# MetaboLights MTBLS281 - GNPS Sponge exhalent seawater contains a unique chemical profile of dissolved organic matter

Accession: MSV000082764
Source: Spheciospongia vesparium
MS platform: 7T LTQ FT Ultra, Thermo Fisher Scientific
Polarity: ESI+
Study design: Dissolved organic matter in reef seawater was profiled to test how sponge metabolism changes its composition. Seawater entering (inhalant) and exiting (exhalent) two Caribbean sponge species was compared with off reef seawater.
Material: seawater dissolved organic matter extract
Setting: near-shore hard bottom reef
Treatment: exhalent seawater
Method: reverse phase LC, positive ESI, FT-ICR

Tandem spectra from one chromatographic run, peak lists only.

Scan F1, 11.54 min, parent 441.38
mass = np.array([218.1684, 354.1485, 368.3734, 377.1669, 378.1223, 379.2123, 380.1474, 381.1407, 395.1610, 396.1325, 397.1894, 398.2098, 405.0629, 406.2046, 409.1422, 413.3238, 423.1801, 424.1886])
intensity = np.array([30, 31, 35, 42, 32, 34, 44, 63, 118, 51, 144, 89, 209, 130, 61, 30, 1000, 609])

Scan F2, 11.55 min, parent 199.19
mass = np.array([95.9291, 97.0515, 97.9569, 99.0261, 107.9966, 121.1369, 134.8876, 138.9746, 143.0860, 153.0762, 157.0112, 157.8671, 163.0811, 167.0323, 171.1698, 181.0166, 182.1286, 184.0961])
intensity = np.array([68, 107, 85, 64, 62, 115, 116, 60, 72, 190, 74, 348, 172, 84, 186, 1000, 137, 101])

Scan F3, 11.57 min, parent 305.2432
mass = np.array([114.0631, 132.0675, 180.0814, 200.1020, 223.2119, 245.0592, 246.2006, 259.1278, 260.2128, 261.1276, 262.1338, 262.9671, 269.0929, 273.2684, 277.1198, 286.2188, 287.0417, 288.0272])
intensity = np.array([31, 644, 65, 1000, 21, 17, 13, 62, 26, 23, 13, 17, 36, 15, 13, 34, 257, 39])

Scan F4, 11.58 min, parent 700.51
mass = np.array([341.3268, 469.3651, 572.2409, 620.2614, 638.4020, 647.6635, 656.2187, 657.0796, 663.8730, 664.4313, 665.2523, 668.8440, 678.4019, 682.0585, 682.8217, 683.3355, 690.5938, 691.2058])
intensity = np.array([78, 47, 90, 63, 125, 60, 292, 217, 203, 96, 81, 53, 83, 1000, 74, 456, 185, 91])

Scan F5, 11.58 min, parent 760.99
mass = np.array([528.1191, 661.6020, 688.2992, 689.7496, 698.1998, 707.2609, 715.0467, 716.1622, 717.2737, 724.3045, 725.1190, 729.3372, 730.2933, 733.2284, 738.7356, 742.2202, 743.2009, 751.4166])
intensity = np.array([59, 91, 75, 53, 75, 55, 133, 249, 196, 152, 148, 63, 60, 108, 76, 1000, 826, 108])

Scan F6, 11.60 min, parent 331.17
mass = np.array([231.1730, 245.0907, 256.1345, 267.0329, 268.0280, 270.1031, 271.1483, 275.0682, 285.1733, 286.2052, 287.1310, 288.3039, 295.1282, 303.2491, 312.2037, 313.1492, 314.0475, 316.1470])
intensity = np.array([65, 136, 60, 77, 58, 75, 236, 66, 194, 138, 113, 156, 173, 65, 93, 1000, 161, 206])

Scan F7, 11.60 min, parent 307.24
mass = np.array([111.9979, 132.0854, 133.9512, 138.1799, 166.1118, 180.1323, 181.1038, 200.1912, 201.1967, 202.0799, 245.1601, 248.2185, 261.0593, 262.1196, 271.1624, 288.2544, 289.1105, 290.0441])
intensity = np.array([27, 19, 23, 17, 28, 1000, 258, 20, 41, 17, 32, 27, 27, 25, 38, 23, 200, 42])

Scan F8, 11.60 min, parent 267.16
mass = np.array([132.8904, 140.9897, 149.1656, 188.9250, 196.9585, 207.0109, 209.1020, 219.1001, 221.0857, 222.0696, 223.1321, 224.2288, 225.2099, 231.0191, 235.1305, 237.0544, 248.9624, 250.1192])
intensity = np.array([26, 24, 27, 30, 31, 68, 212, 26, 84, 32, 62, 29, 31, 114, 34, 24, 1000, 98])

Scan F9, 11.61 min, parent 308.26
mass = np.array([101.0657, 166.0841, 180.0662, 181.1267, 182.1172, 194.0845, 234.2542, 246.1915, 248.1926, 249.0833, 262.1981, 264.2909, 266.0911, 272.2175, 276.0943, 280.1553, 290.0719, 290.9854])
intensity = np.array([64, 229, 296, 638, 114, 66, 81, 105, 669, 61, 86, 144, 103, 59, 58, 83, 1000, 396])

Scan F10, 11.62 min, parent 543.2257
mass = np.array([335.1457, 352.1743, 415.3354, 466.1165, 481.2930, 482.4116, 483.1456, 498.1614, 499.1489, 506.2977, 507.2083, 508.1156, 509.1236, 515.1674, 524.3370, 525.2319, 526.1635, 534.5099])
intensity = np.array([881, 1000, 50, 64, 55, 50, 103, 450, 112, 77, 71, 52, 61, 88, 234, 758, 893, 68])

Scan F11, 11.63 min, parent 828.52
mass = np.array([369.7295, 443.2530, 667.1471, 684.2255, 723.1148, 727.5522, 746.1285, 748.3037, 752.7823, 766.3663, 768.3989, 774.3312, 783.9883, 792.1243, 805.8594, 809.6994, 810.2651, 811.2114])
intensity = np.array([48, 56, 52, 48, 49, 52, 68, 57, 58, 127, 61, 79, 117, 339, 123, 116, 919, 1000])

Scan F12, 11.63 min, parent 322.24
mass = np.array([219.2478, 234.1237, 236.1659, 248.0475, 252.1153, 258.0690, 262.1586, 269.3163, 276.2441, 277.2152, 278.2044, 280.0688, 286.2267, 287.0486, 294.0433, 304.1409, 304.9766, 312.7190])
intensity = np.array([27, 28, 112, 30, 30, 49, 75, 27, 126, 92, 90, 49, 68, 36, 80, 1000, 113, 33])

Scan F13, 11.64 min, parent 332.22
mass = np.array([162.0595, 204.1091, 268.2945, 269.0391, 272.1188, 274.2923, 276.1175, 286.1267, 287.0462, 288.1497, 289.2084, 296.1418, 297.1657, 300.2281, 304.1689, 314.1729, 315.0994, 322.9908])
intensity = np.array([121, 28, 16, 27, 68, 15, 21, 70, 40, 1000, 47, 46, 27, 20, 52, 568, 105, 33])

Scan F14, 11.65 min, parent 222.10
mass = np.array([87.9102, 97.9977, 102.0430, 116.0434, 129.9820, 144.1293, 146.9669, 148.0139, 161.9554, 164.0420, 165.0932, 176.1643, 178.0611, 180.0729, 194.1229, 203.0538, 204.0765, 204.9508])
intensity = np.array([184, 43, 40, 124, 222, 39, 31, 640, 47, 47, 29, 42, 47, 82, 54, 77, 1000, 36])

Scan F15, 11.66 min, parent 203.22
mass = np.array([142.1213, 143.0833, 144.8770, 146.1559, 146.9903, 150.0319, 158.0735, 159.1717, 161.0860, 173.1469, 175.0429, 185.0524, 186.0578])
intensity = np.array([339, 1000, 15, 12, 35, 11, 15, 12, 60, 11, 110, 270, 39])

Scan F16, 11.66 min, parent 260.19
mass = np.array([155.9904, 190.9821, 192.1516, 200.0572, 200.9307, 204.0565, 205.1181, 214.0522, 215.0477, 215.9858, 217.0949, 218.0731, 224.0078, 227.9264, 232.0242, 233.1953, 242.0992, 243.0424])
intensity = np.array([425, 157, 56, 1000, 49, 80, 35, 52, 58, 78, 74, 225, 37, 45, 73, 34, 579, 199])

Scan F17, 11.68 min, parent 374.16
mass = np.array([215.0750, 233.0498, 272.2032, 282.8926, 295.1119, 300.2173, 310.0545, 311.1308, 317.9869, 321.2179, 328.2711, 329.2095, 330.2705, 338.1130, 339.0500, 355.2505, 356.1445, 357.1070])
intensity = np.array([45, 180, 42, 14, 18, 25, 14, 20, 32, 49, 83, 34, 35, 129, 180, 71, 1000, 89])

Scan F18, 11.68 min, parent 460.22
mass = np.array([149.1150, 165.9958, 296.1059, 313.1197, 398.3156, 399.0800, 407.2958, 414.2476, 415.1790, 416.1995, 417.0519, 423.3260, 424.1629, 425.0817, 441.3480, 442.2790, 443.3192, 451.4912])
intensity = np.array([24, 82, 270, 1000, 23, 20, 42, 57, 30, 63, 53, 26, 52, 41, 106, 688, 162, 30])

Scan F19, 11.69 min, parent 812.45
mass = np.array([322.9512, 679.1571, 684.6879, 711.9313, 729.7043, 741.0886, 751.4088, 752.1812, 765.0065, 768.3652, 775.8661, 776.4581, 777.0048, 780.2499, 789.6646, 793.9752, 794.5197, 795.3142])
intensity = np.array([48, 73, 54, 70, 57, 45, 57, 46, 43, 261, 53, 146, 58, 76, 102, 1000, 133, 139])

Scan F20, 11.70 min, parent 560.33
mass = np.array([349.1202, 393.2357, 432.2601, 433.1743, 437.3459, 498.2665, 514.8108, 516.1265, 516.9175, 518.3683, 524.1558, 525.1078, 528.2110, 529.2104, 541.3387, 542.1714, 543.1067, 550.6691])
intensity = np.array([41, 47, 52, 47, 48, 33, 30, 70, 46, 34, 172, 93, 35, 30, 112, 629, 1000, 88])

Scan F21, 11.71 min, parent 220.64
mass = np.array([125.8672, 147.9610, 160.0379, 162.1225, 162.9288, 174.1503, 175.0472, 176.1277, 176.9801, 178.0149, 178.9952, 190.1389, 192.0535, 192.9512, 202.0220, 203.0480, 204.0729, 206.1631])
intensity = np.array([66, 57, 70, 78, 85, 70, 191, 123, 137, 168, 126, 65, 195, 133, 659, 1000, 125, 64])

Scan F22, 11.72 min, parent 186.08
mass = np.array([59.9545, 84.0046, 87.8958, 97.9825, 101.8571, 122.1364, 123.9141, 126.0223, 127.1091, 127.9897, 130.1185, 137.9443, 140.0604, 141.9272, 143.9120, 154.0747, 158.0568, 168.0208])
intensity = np.array([40, 29, 22, 28, 13, 13, 14, 187, 55, 17, 76, 34, 68, 58, 259, 52, 85, 1000])

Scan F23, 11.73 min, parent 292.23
mass = np.array([172.0153, 192.2229, 206.1558, 220.0376, 227.9629, 230.0643, 232.0976, 233.1134, 246.0137, 247.1922, 247.9988, 250.0516, 256.1212, 264.0497, 273.1500, 274.1314, 275.1148, 282.7750])
intensity = np.array([322, 29, 23, 37, 28, 33, 70, 26, 145, 43, 49, 50, 31, 38, 36, 1000, 156, 23])

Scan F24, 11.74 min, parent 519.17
mass = np.array([187.1509, 321.2509, 367.1225, 385.1595, 386.1106, 391.1711, 457.1778, 458.2052, 459.2964, 473.1490, 474.3174, 475.1790, 482.3058, 483.0230, 500.2338, 501.1887, 502.1806, 509.7865])
intensity = np.array([70, 82, 60, 716, 175, 56, 66, 57, 52, 81, 84, 129, 65, 153, 221, 1000, 198, 58])

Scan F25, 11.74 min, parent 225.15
mass = np.array([98.8680, 108.9279, 123.0222, 128.1554, 130.0886, 136.9679, 142.0673, 149.0952, 160.9686, 165.0334, 167.0526, 179.1792, 181.1215, 183.1050, 189.0910, 197.0401, 206.9815, 207.9849])
intensity = np.array([38, 126, 71, 78, 94, 39, 118, 51, 47, 168, 511, 89, 56, 74, 142, 82, 1000, 68])

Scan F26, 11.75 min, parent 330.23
mass = np.array([124.0279, 198.1485, 246.1470, 256.2729, 267.0284, 268.0501, 268.7575, 271.1041, 275.0273, 284.0566, 284.9758, 286.2354, 287.2456, 288.2495, 294.1357, 302.1523, 312.1402, 313.0666])
intensity = np.array([23, 35, 30, 32, 1000, 22, 21, 38, 30, 98, 80, 138, 21, 21, 63, 38, 545, 225])

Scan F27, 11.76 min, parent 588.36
mass = np.array([239.1239, 305.1130, 349.1827, 393.1244, 437.2846, 526.2935, 527.1241, 534.7996, 543.0967, 544.1661, 545.2119, 552.1863, 553.1342, 557.4227, 569.4874, 570.2076, 571.0991, 579.4899])
intensity = np.array([94, 133, 562, 164, 72, 71, 70, 53, 580, 177, 87, 198, 137, 70, 101, 1000, 437, 105])

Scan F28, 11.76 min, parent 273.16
mass = np.array([199.1751, 211.1431, 213.0624, 217.1691, 227.0888, 228.1342, 229.2162, 231.1582, 238.1602, 240.9019, 243.2153, 245.0350, 255.0188, 256.0548, 257.1284, 258.0496, 259.0626, 273.1581])
intensity = np.array([23, 12, 22, 27, 83, 26, 32, 16, 39, 14, 14, 48, 343, 40, 26, 303, 40, 1000])

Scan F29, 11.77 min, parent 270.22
mass = np.array([87.9169, 99.8922, 140.9301, 170.0993, 186.0212, 188.1773, 198.0983, 210.0871, 214.1508, 224.0713, 225.0652, 226.0568, 227.1301, 228.0467, 234.2021, 242.0346, 251.9916, 253.1938])
intensity = np.array([112, 39, 32, 1000, 16, 68, 90, 46, 18, 68, 18, 36, 18, 38, 29, 28, 499, 54])

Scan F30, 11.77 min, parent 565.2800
mass = np.array([247.2754, 345.2487, 389.3001, 420.2459, 449.3098, 477.1906, 502.2391, 519.1763, 520.3067, 521.2360, 529.0838, 530.1950, 532.2437, 546.2910, 547.1295, 548.1746, 555.6971, 565.2841])
intensity = np.array([43, 124, 189, 43, 53, 58, 49, 76, 65, 132, 227, 122, 52, 289, 1000, 371, 60, 787])

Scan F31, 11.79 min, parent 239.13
mass = np.array([125.0806, 132.9865, 137.0397, 160.0408, 161.0360, 162.9995, 175.0681, 177.1823, 179.0494, 181.0284, 193.0135, 194.9099, 196.9943, 203.1096, 211.0827, 220.1034, 220.9607, 222.0459])
intensity = np.array([26, 62, 36, 73, 45, 50, 90, 58, 129, 72, 126, 63, 157, 125, 115, 37, 1000, 96])

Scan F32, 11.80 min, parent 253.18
mass = np.array([87.9825, 148.0393, 165.0759, 171.0544, 179.9043, 193.1152, 195.1281, 197.0807, 207.0891, 207.9876, 209.1351, 211.0509, 217.0520, 221.2275, 223.1002, 225.0752, 235.0883, 236.0554])
intensity = np.array([39, 55, 49, 31, 36, 108, 34, 42, 153, 56, 45, 73, 117, 34, 50, 62, 1000, 63])

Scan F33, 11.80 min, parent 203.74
mass = np.array([125.9541, 138.0547, 143.1390, 144.1540, 147.9930, 156.9156, 158.0386, 159.9535, 161.0379, 162.1384, 167.9807, 172.0642, 174.9080, 175.9798, 184.9130, 186.0315, 188.1949, 189.1124])
intensity = np.array([370, 59, 47, 54, 44, 104, 73, 101, 270, 130, 197, 57, 221, 167, 260, 1000, 46, 76])

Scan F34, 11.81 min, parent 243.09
mass = np.array([171.9697, 173.1620, 197.0210, 198.0004, 199.2024, 199.9794, 201.0817, 207.0678, 215.1351, 216.0424, 224.2244, 224.9994, 225.9574])
intensity = np.array([1000, 19, 39, 806, 43, 744, 25, 20, 40, 115, 36, 173, 347])

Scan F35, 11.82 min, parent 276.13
mass = np.array([171.0287, 187.1792, 202.0797, 204.0965, 215.9977, 217.9825, 230.0734, 231.0410, 232.1249, 234.0208, 244.2993, 246.0275, 247.1558, 248.2629, 257.2592, 258.0993, 259.0009, 267.7408])
intensity = np.array([52, 34, 61, 39, 152, 37, 119, 85, 77, 236, 39, 41, 54, 124, 94, 1000, 145, 39])

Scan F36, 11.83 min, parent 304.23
mass = np.array([176.1499, 202.1238, 204.2250, 218.2508, 219.9971, 221.0983, 230.0991, 241.0369, 244.1504, 258.1227, 259.1065, 260.1604, 261.1362, 268.1390, 269.1380, 276.1176, 286.0771, 287.1726])
intensity = np.array([62, 63, 77, 32, 74, 61, 57, 28, 61, 435, 161, 54, 29, 75, 44, 62, 1000, 233])

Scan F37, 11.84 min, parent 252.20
mass = np.array([75.9509, 112.1358, 152.1125, 177.1139, 188.1966, 192.0781, 193.0102, 194.1391, 206.1522, 207.1424, 208.1676, 210.2574, 216.1891, 220.1779, 224.0134, 233.9857, 235.1638, 243.3003])
intensity = np.array([476, 21, 34, 609, 42, 67, 40, 49, 123, 376, 22, 70, 25, 64, 98, 1000, 136, 29])

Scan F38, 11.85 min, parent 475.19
mass = np.array([187.0768, 284.9575, 321.2029, 322.1072, 322.9803, 341.0795, 342.1059, 413.1223, 419.3085, 428.1038, 429.2091, 430.2812, 431.3167, 438.2644, 439.1456, 456.1561, 457.1144, 458.0773])
intensity = np.array([288, 74, 801, 77, 75, 1000, 201, 76, 84, 70, 125, 133, 136, 65, 188, 485, 983, 171])

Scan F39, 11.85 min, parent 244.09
mass = np.array([172.0834, 173.0297, 188.1770, 198.0242, 199.0125, 200.0829, 200.9436, 202.2106, 203.0243, 212.0239, 215.0612, 216.1392, 217.0100, 225.1782, 225.9960, 226.9375, 230.0687])
intensity = np.array([274, 1000, 46, 183, 742, 220, 893, 136, 29, 25, 32, 139, 248, 28, 482, 559, 27])

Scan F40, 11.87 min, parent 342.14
mass = np.array([156.0340, 157.1167, 174.0522, 175.0651, 208.0066, 208.9792, 216.2312, 260.1302, 282.1256, 295.2862, 296.1570, 297.1045, 298.2341, 300.1665, 305.9453, 323.3406, 324.1592, 325.0573])
intensity = np.array([61, 50, 1000, 635, 68, 57, 25, 12, 12, 11, 28, 25, 38, 15, 15, 35, 202, 46])

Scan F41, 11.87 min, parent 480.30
mass = np.array([210.0091, 234.1997, 394.2603, 402.3065, 416.1845, 418.2538, 419.2738, 420.1942, 434.1257, 435.2512, 436.2792, 437.3077, 444.2109, 445.0688, 461.2053, 462.1898, 463.0656, 471.3631])
intensity = np.array([29, 19, 88, 19, 19, 86, 39, 27, 21, 15, 1000, 214, 83, 29, 45, 281, 123, 14])

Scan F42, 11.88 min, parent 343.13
mass = np.array([156.0641, 174.0681, 175.0634, 176.0946, 210.0593, 216.0752, 255.2465, 281.1310, 297.1135, 298.1204, 299.1819, 300.0805, 301.1361, 307.1360, 315.3288, 324.2138, 325.1266, 326.1589])
intensity = np.array([106, 1000, 169, 97, 104, 44, 24, 30, 84, 34, 32, 30, 25, 53, 25, 80, 344, 35])

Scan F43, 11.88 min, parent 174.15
mass = np.array([97.9997, 111.9878, 114.0072, 115.9937, 128.1509, 132.0985, 138.0355, 142.1159, 146.1435, 156.0370])
intensity = np.array([139, 12, 59, 121, 20, 35, 67, 12, 34, 1000])

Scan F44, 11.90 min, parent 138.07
mass = np.array([68.9536, 81.8955, 95.0096, 95.9711, 110.0355, 119.9753, 121.0240])
intensity = np.array([240, 76, 100, 1000, 379, 443, 17])

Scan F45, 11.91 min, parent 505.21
mass = np.array([229.1037, 247.0303, 259.1882, 377.2236, 389.0539, 442.7211, 444.1768, 445.3268, 459.2256, 460.0457, 461.1814, 468.9656, 470.1700, 473.1709, 486.4540, 487.1874, 488.2170, 496.0798])
intensity = np.array([230, 337, 302, 56, 45, 44, 43, 58, 116, 74, 175, 142, 46, 69, 209, 1000, 97, 62])

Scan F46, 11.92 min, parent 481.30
mass = np.array([168.9303, 210.1232, 358.3313, 394.2466, 401.0942, 418.3126, 419.2934, 420.2158, 434.9973, 436.2692, 437.2977, 438.2863, 444.2530, 445.1200, 449.0767, 462.2357, 463.1408, 464.1121])
intensity = np.array([18, 39, 16, 74, 17, 54, 23, 20, 17, 1000, 370, 72, 35, 44, 17, 103, 256, 84])

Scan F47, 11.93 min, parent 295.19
mass = np.array([161.1364, 199.1608, 207.0583, 217.1784, 221.1215, 231.1175, 233.1646, 235.0691, 236.9131, 241.0791, 249.1437, 250.0403, 251.0836, 259.0533, 267.1061, 276.2110, 277.0637, 278.0644])
intensity = np.array([44, 36, 25, 47, 30, 41, 33, 29, 40, 81, 83, 24, 87, 286, 51, 51, 1000, 159])

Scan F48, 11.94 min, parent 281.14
mass = np.array([130.0325, 201.1331, 202.9280, 207.1533, 216.9830, 219.1202, 220.9613, 222.2203, 223.1541, 235.1118, 236.0025, 237.0814, 238.9524, 245.0935, 253.2094, 262.2109, 263.0629, 264.0153])
intensity = np.array([48, 31, 41, 31, 42, 36, 94, 39, 42, 138, 71, 56, 55, 170, 69, 126, 1000, 137])

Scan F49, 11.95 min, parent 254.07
mass = np.array([87.9477, 101.9818, 114.8465, 129.9669, 148.0070, 157.9862, 162.0451, 164.1634, 170.0705, 179.9928, 194.1674, 208.0511, 209.0967, 218.0338, 225.2666, 235.0861, 236.0445, 236.9643])
intensity = np.array([153, 119, 60, 120, 229, 69, 213, 42, 78, 392, 78, 74, 57, 77, 69, 204, 1000, 76])

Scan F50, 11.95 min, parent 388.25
mass = np.array([178.1966, 190.1481, 228.2521, 229.0985, 230.2318, 288.1562, 314.3362, 326.2838, 342.2268, 343.1810, 344.2313, 352.0824, 352.9359, 356.1481, 360.0993, 370.1336, 371.1716, 378.9743])
intensity = np.array([100, 88, 80, 63, 59, 62, 39, 40, 449, 64, 289, 68, 48, 38, 37, 1000, 195, 46])

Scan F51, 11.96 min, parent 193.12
mass = np.array([83.0026, 106.9921, 108.9316, 118.8866, 119.9670, 122.9877, 132.9331, 134.8289, 136.8722, 146.9760, 148.9763, 151.0154, 151.8923, 155.1329, 157.1814, 165.0024, 175.0536, 176.1559])
intensity = np.array([221, 35, 584, 34, 27, 32, 100, 72, 292, 178, 50, 329, 66, 39, 39, 122, 1000, 35])

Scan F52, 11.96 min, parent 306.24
mass = np.array([97.9158, 107.0525, 140.0880, 147.0815, 177.1282, 182.0263, 203.1713, 218.1073, 221.1579, 246.1225, 260.1335, 261.9942, 270.1530, 274.1541, 278.1187, 287.2049, 288.1986, 289.0488])
intensity = np.array([49, 17, 48, 20, 18, 23, 240, 17, 84, 20, 46, 23, 28, 34, 18, 20, 1000, 148])

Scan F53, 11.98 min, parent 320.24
mass = np.array([102.9474, 156.0511, 158.0917, 166.2102, 174.1454, 202.0952, 204.0972, 204.9621, 216.1267, 218.1413, 234.2660, 260.0743, 274.0582, 276.1513, 278.1099, 284.1820, 302.1625, 303.2813])
intensity = np.array([53, 415, 67, 18, 126, 21, 18, 27, 1000, 200, 18, 757, 30, 34, 707, 41, 261, 33])

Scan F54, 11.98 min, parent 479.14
mass = np.array([222.1215, 245.1612, 272.1108, 273.2370, 290.1304, 309.2243, 316.2050, 333.2716, 335.2282, 351.2390, 352.3063, 400.0648, 418.0158, 419.1183, 443.0255, 460.2120, 461.1734, 462.1288])
intensity = np.array([263, 201, 218, 253, 180, 133, 127, 132, 159, 964, 155, 243, 510, 121, 331, 554, 1000, 255])

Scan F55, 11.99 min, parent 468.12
mass = np.array([280.1835, 322.1592, 339.7037, 340.2689, 408.1555, 420.9904, 422.1056, 424.1731, 431.2214, 432.1335, 432.9067, 436.1617, 440.3228, 449.1580, 450.1342, 451.1135, 458.7195, 459.4543])
intensity = np.array([110, 82, 32, 1000, 37, 34, 55, 52, 60, 59, 87, 39, 37, 339, 512, 200, 248, 101])

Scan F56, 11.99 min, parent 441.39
mass = np.array([352.3296, 368.1380, 368.9702, 380.2267, 382.2524, 391.2231, 395.1532, 396.1180, 397.1677, 398.2120, 400.3344, 405.0125, 406.0482, 409.0828, 413.3977, 423.1053, 424.2088, 431.5224])
intensity = np.array([39, 42, 33, 35, 42, 33, 73, 144, 120, 91, 32, 126, 98, 39, 55, 859, 1000, 37])

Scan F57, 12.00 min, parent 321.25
mass = np.array([156.0834, 157.0232, 174.0886, 175.1060, 206.0332, 216.1480, 217.1233, 218.1075, 219.0787, 260.1465, 261.0706, 274.9831, 277.0153, 278.1900, 279.1224, 285.2193, 303.0817, 304.0833])
intensity = np.array([367, 274, 149, 107, 135, 812, 1000, 193, 126, 484, 716, 114, 101, 447, 719, 152, 804, 113])

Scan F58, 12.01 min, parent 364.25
mass = np.array([140.0223, 160.9254, 179.0674, 190.0280, 206.9691, 300.2951, 302.2665, 304.3245, 318.2460, 319.1663, 320.2626, 328.1700, 329.2250, 336.2130, 345.3145, 346.1790, 347.0515, 355.1068])
intensity = np.array([308, 33, 136, 32, 160, 37, 28, 31, 87, 69, 226, 146, 39, 43, 40, 1000, 283, 63])

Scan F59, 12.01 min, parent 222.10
mass = np.array([87.8931, 97.9997, 102.0031, 115.9999, 129.9454, 143.9764, 146.9628, 147.9485, 158.0394, 162.0161, 165.0878, 177.1830, 179.1772, 180.1532, 194.0115, 202.9390, 204.0729, 204.9013])
intensity = np.array([186, 52, 57, 158, 221, 53, 52, 726, 54, 80, 95, 126, 50, 123, 58, 119, 1000, 64])

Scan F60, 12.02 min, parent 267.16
mass = np.array([139.0277, 167.0475, 177.0248, 179.0232, 193.0368, 202.9763, 207.1648, 208.9624, 211.0190, 213.2205, 220.8963, 222.9008, 225.0120, 231.1022, 235.0162, 239.0099, 249.0368, 250.0999])
intensity = np.array([27, 42, 43, 22, 27, 28, 48, 108, 26, 33, 105, 78, 42, 90, 23, 63, 1000, 37])
